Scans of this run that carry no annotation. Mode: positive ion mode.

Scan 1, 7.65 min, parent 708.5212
495.2688=25|551.3353=25|593.5432=7|607.3881=47
663.4531=100

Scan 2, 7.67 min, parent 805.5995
143.1543=100|413.2648=18|414.2654=24|415.2710=14
415.2928=6|745.5050=6

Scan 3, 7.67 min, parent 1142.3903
88.1117=13|750.5349=4|751.5754=9|752.5682=3
784.5699=6|1008.0603=2|1080.4025=5|1107.2843=1
1107.3289=2|1142.3790=100

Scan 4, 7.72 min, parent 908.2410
207.0329=2|223.0660=2|267.0003=3|281.0512=8
297.0832=2|341.0180=8|355.0701=21|371.1029=21
415.0342=2|429.0877=12|445.1224=15|503.1118=2
519.1331=3|521.1218=1|783.2976=1|813.3668=1
848.5126=1|905.3217=1|908.2380=100

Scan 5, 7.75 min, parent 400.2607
88.1129=100|271.1535=26|383.2802=25

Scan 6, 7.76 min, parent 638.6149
283.2634=12|311.2952=14|537.4058=1|621.4854=1
638.6085=100

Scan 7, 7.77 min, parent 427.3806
71.0921=8|88.1126=41|100.1100=7|101.1138=16
102.1328=15|139.1107=13|185.1160=100|297.1583=13
307.2447=13|315.2526=16|323.0329=35|340.1820=23
340.2325=7|391.2705=11|427.3845=68

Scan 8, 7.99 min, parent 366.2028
88.1130=34|201.0477=17|279.0933=100|366.2004=29

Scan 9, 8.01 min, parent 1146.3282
221.0837=1|266.9991=2|281.0506=5|297.0824=1
341.0173=5|355.0696=17|371.1006=16|415.0377=1
429.0884=14|445.1192=12|503.1055=6|519.1378=2
577.1253=1|651.1422=1|889.2349=1|1095.2548=1
1111.2896=15|1146.3245=100

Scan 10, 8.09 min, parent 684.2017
147.0665=1|207.0326=3|221.0851=4|266.9987=2
281.0510=3|341.0183=19|355.0706=11|400.9851=2
429.0886=28|684.2033=100

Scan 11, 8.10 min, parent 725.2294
59.0623=23|335.1110=13|335.1291=26|413.2614=9
413.2819=3|608.4159=11|662.9454=11|664.9603=11
665.4135=3|665.4444=14|665.4761=11|708.5182=6
725.2263=100

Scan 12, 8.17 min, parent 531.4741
107.0493=23|141.1085=15|149.0629=41|163.1118=15
167.0681=15|345.2213=18|419.3496=100|448.2528=5
475.4106=86|531.4805=64

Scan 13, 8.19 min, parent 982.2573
223.0601=1|266.9986=2|281.0507=6|297.0809=2
341.0181=7|355.0683=22|371.1013=23|429.0886=11
445.1188=16|503.1069=2|519.1348=3|982.2571=100

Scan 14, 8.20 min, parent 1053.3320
88.1142=12|88.1237=2|89.1180=2|775.7474=1
955.5591=1|993.2378=1|993.3802=2|993.4316=2
993.7094=3|993.7659=2|1035.1273=3|1049.9496=1
1053.3290=100

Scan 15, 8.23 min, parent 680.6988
495.2661=16|551.3289=20|607.3916=29|663.4536=100
680.7022=12

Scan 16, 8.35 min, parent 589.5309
59.0630=20|88.1114=1|199.1409=1|469.2100=2
589.5283=100

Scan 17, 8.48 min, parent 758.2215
147.0663=2|207.0306=1|221.0837=4|266.9962=1
281.0510=17|295.1053=1|326.9672=2|341.0169=8
355.0675=5|369.1223=1|415.0381=5|429.0886=8
503.1085=12|741.1915=1|758.2205=100

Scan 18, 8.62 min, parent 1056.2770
266.9987=2|281.0510=4|297.0822=1|341.0181=4
355.0703=14|371.1016=17|429.0891=8|445.1198=12
503.1072=2|519.1386=2|1056.2764=100

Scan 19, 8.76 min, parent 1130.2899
223.0606=1|266.9987=1|281.0520=2|297.0815=1
341.0194=3|355.0720=11|371.1008=15|415.0416=1
429.0901=7|445.1209=10|503.1060=2|519.1390=2
593.1438=1|1130.2957=100

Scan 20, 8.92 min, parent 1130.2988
266.9989=1|281.0514=3|297.0834=1|341.0180=4
355.0707=12|371.1021=16|429.0878=8|445.1208=11
503.1094=2|519.1385=2|1130.2952=100

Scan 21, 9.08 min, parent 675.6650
360.3530=20|640.6290=100|675.6635=12

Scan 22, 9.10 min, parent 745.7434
88.0775=3|88.1132=35|667.4896=2|680.6374=2
685.4467=2|710.5070=2|745.7331=100

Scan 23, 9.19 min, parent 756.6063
337.2412=24|397.2924=2|696.5850=37|756.6058=100

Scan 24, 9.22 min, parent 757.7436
83.0872=2|100.1133=31|337.2409=7|338.2448=5
696.5866=1|697.5886=15|757.7437=100

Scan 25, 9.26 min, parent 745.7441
88.0772=4|88.1124=38|745.7410=100

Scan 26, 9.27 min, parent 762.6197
184.0720=26|680.6190=100

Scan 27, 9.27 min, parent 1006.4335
349.1078=7|677.6166=55|678.1096=36|680.6233=30
861.6081=9|893.5244=3|907.5120=12|921.5561=36
921.6036=11|926.5938=3|946.5074=25|946.5817=12
953.6121=15|1006.4268=100

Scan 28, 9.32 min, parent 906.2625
207.0319=1|221.0841=4|266.9988=1|281.0511=5
295.1032=2|341.0180=7|355.0702=15|400.9855=1
415.0377=1|429.0890=21|503.1067=2|889.2360=2
906.2594=100

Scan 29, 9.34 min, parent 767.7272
207.0330=19|221.0855=8|223.0624=29|266.9976=18
281.0509=50|282.0526=16|297.0840=21|341.0172=30
355.0706=100|356.0726=32|371.1008=80|372.1046=30
429.0894=36|430.0845=12|445.1225=24|446.1168=15
580.5483=8|582.5491=13|682.6298=27|750.5018=7
750.5153=8|767.7255=78

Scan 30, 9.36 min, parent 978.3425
88.1130=17|89.1158=3|489.3527=2|631.4514=1
650.4680=1|673.4841=1|694.4599=1|774.5840=3
858.2502=2|858.4694=2|913.4515=5|913.5190=5
918.1172=3|918.7368=2|921.2612=2|925.4986=2
925.7845=6|943.5554=3|943.7789=3|943.8160=8
960.8437=3|978.3438=100

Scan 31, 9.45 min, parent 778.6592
221.0473=18|461.2925=6|473.3292=27|725.6088=10
743.6192=100|761.6307=11|778.6570=76

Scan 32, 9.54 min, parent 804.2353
207.0317=8|223.0635=17|266.9980=16|281.0503=37
297.0837=16|341.0188=26|355.0694=87|371.1013=73
372.1024=6|413.2671=100|414.2690=85|429.0897=33
445.1195=30|499.6823=42|500.6870=40|501.6938=20
503.1108=8|611.8775=33|612.8855=17|613.8921=7
744.6229=5|804.2358=64

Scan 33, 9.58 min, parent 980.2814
207.0320=1|221.0840=3|281.0511=7|291.2313=1
295.1026=1|341.0173=4|355.0694=8|369.1208=1
415.0370=2|429.0867=12|503.1069=9|655.4894=1
963.2484=2|963.7199=18|980.2757=100

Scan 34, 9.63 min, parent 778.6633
221.0477=19|461.2933=7|473.3294=29|725.6086=11
743.6226=100|761.6317=11|778.6565=88

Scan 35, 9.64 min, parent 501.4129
88.1122=26|102.1258=22|102.1397=9|111.0952=4
375.9692=9|381.8211=9|413.2644=16|423.0818=9
441.0578=7|501.4161=100

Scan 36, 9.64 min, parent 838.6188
718.4676=3|761.5037=39|773.5413=30|791.5547=26
803.5817=4|821.5963=3|838.6247=100

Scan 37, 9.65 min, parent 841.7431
207.0307=10|223.0632=16|267.0000=16|281.0501=45
282.0523=10|297.0807=17|298.0876=6|341.0154=34
342.0140=11|355.0693=95|356.0713=26|371.1028=77
372.1012=24|429.0883=35|430.0911=15|445.1189=32
446.1248=11|503.1049=10|519.1354=6|764.5218=7
794.5681=5|841.7494=100

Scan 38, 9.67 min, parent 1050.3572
88.1137=30|865.5912=2|937.5434=6|937.5800=10
969.5018=3|997.7004=10|999.8157=19|1011.6134=4
1014.3019=3|1015.8275=9|1015.8502=4|1015.8776=4
1016.1436=4|1050.3529=100

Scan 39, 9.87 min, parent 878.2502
147.0643=4|207.0314=9|221.0850=4|223.0637=11
267.0008=15|281.0508=40|297.0815=11|341.0184=33
355.0710=100|356.0706=10|371.1008=89|372.1042=9
429.0901=39|430.0963=5|445.1190=40|503.1129=10
519.1370=7|878.2514=91

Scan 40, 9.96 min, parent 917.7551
223.0650=6|266.9995=6|281.0520=16|282.0524=7
283.0515=5|341.0182=11|342.0182=6|343.0175=6
355.0706=34|356.0706=18|357.0688=19|371.1018=27
372.1035=17|373.1007=14|374.0998=6|429.0911=13
430.0905=10|431.0882=9|445.1193=11|446.1222=8
447.1213=8|917.7652=100

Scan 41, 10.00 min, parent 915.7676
88.1148=2|207.0306=2|223.0746=4|267.0021=3
281.0511=7|282.0531=2|341.0182=3|355.0683=15
356.0684=8|357.0764=2|371.1014=14|372.0963=2
372.1172=2|429.0859=8|430.0898=7|445.1159=9
446.1225=3|503.0912=2|830.4796=2|855.7322=1
855.9778=2|915.7612=100

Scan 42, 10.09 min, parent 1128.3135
147.0652=1|207.0324=1|221.0847=5|266.9997=1
281.0518=7|295.1040=3|341.0188=4|355.0708=15
369.1229=2|415.0375=2|429.0899=17|503.1086=7
577.1266=2|651.1439=1|1095.2609=1|1111.2917=6
1124.7112=1|1128.3158=100

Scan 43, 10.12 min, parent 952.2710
207.0334=5|223.0631=9|266.9969=9|281.0483=29
297.0856=11|341.0168=28|355.0693=74|356.0688=8
371.1033=68|372.1039=7|429.0844=39|430.1026=7
445.1024=6|445.1248=34|503.1076=9|621.2979=24
845.5431=61|875.5720=8|875.6072=6|905.6294=9
935.7185=11|952.2728=100

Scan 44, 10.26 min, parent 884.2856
554.2106=2|579.8276=36|580.8080=5|580.8307=29
581.8344=13|587.5576=2|610.8588=7|611.8769=21
612.8741=9|612.9025=3|613.8786=3|613.9164=3
676.7476=2|793.8109=2|802.6755=6|814.6823=2
823.1541=3|824.0991=3|824.4437=5|824.5081=2
848.4254=2|884.2891=100

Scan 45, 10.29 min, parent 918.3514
612.8855=10|613.8915=82|614.8956=10|918.3510=100

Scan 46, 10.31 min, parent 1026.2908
207.0362=3|221.0842=4|223.0644=6|267.0015=12
281.0492=24|297.0835=7|341.0175=24|355.0701=77
356.0679=6|371.1013=66|372.1030=5|415.0351=4
429.0885=40|430.0864=5|445.1217=37|446.1115=3
503.1047=10|519.1493=4|577.1358=4|925.3145=6
941.2767=3|1026.2896=100

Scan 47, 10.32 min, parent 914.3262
608.8623=3|609.8636=32|610.8717=29|611.8781=21
612.8846=13|613.8892=9|914.3260=100

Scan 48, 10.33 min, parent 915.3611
609.8647=11|610.8735=95|611.8796=100|612.8857=62
613.8912=24|614.8951=5

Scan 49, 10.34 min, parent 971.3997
88.1108=5|594.2671=4|610.8666=3|611.8775=7
612.8540=4|621.2949=6|622.2861=6|622.3056=3
743.4495=3|845.5508=6|846.5479=27|875.5943=3
876.5872=10|876.6222=3|888.6418=9|894.6279=4
905.6451=5|906.6418=14|911.3525=3|935.7167=4
936.6891=22|971.3928=100

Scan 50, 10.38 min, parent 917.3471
611.8799=15|612.8844=79|613.8912=59|614.8961=10
917.3440=100

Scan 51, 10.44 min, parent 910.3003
604.8344=1|605.8434=17|606.8471=21|607.8563=20
608.8590=18|609.8633=13|610.8652=13|611.8783=6
612.8824=4|613.8943=2|910.3046=100

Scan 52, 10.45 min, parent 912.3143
606.8492=2|607.8546=24|608.8615=29|609.8667=26
610.8741=19|611.8795=14|612.8864=9|613.8922=4
912.3156=100

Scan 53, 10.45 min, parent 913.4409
607.8524=8|608.8607=88|609.8674=100|610.8724=86
611.8790=58|612.8849=36|613.8910=15

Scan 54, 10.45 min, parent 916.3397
610.8736=9|611.8793=64|612.8861=60|613.8918=29
614.8964=4|916.3395=100

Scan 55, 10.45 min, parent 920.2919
613.8929=36|614.8953=86|615.8986=100|616.8974=6

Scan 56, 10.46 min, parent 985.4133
88.0784=1|88.1130=12|89.1179=1|916.2653=1
917.2635=1|968.8008=2|985.4059=100

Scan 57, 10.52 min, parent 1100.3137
221.0869=3|223.0622=3|266.9994=6|281.0513=14
297.0817=5|341.0187=17|355.0701=48|356.0693=4
371.1015=45|372.1013=4|415.0316=2|429.0888=28
430.0889=2|445.1207=28|446.1176=3|503.1054=9
519.1404=4|1100.3118=100

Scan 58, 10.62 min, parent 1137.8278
207.0321=2|221.0809=2|223.0641=3|266.9995=5
281.0528=10|282.0532=2|297.0840=2|341.0176=13
342.0136=2|355.0677=36|356.0696=9|371.1010=35
372.1044=8|415.0328=3|429.0911=20|430.0897=7
445.1205=20|446.1236=5|503.1058=6|519.1427=4
520.1378=2|1137.8215=100

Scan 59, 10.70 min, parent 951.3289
613.8921=27|614.8945=46|645.9475=48|646.9521=100
647.9555=5

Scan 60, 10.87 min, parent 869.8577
579.5355=15|580.5385=61|581.5413=100|582.5441=86

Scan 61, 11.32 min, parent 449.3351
59.0627=50|102.1271=3|449.3384=100

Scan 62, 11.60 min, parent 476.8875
88.1123=37|128.9552=45|356.9317=100|416.9952=27
476.8913=58

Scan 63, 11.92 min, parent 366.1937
88.1133=43|201.0473=13|279.0944=100

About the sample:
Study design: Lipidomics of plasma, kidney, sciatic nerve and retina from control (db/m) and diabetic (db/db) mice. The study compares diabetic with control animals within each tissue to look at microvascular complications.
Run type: standard
Material: lipid standards
Project: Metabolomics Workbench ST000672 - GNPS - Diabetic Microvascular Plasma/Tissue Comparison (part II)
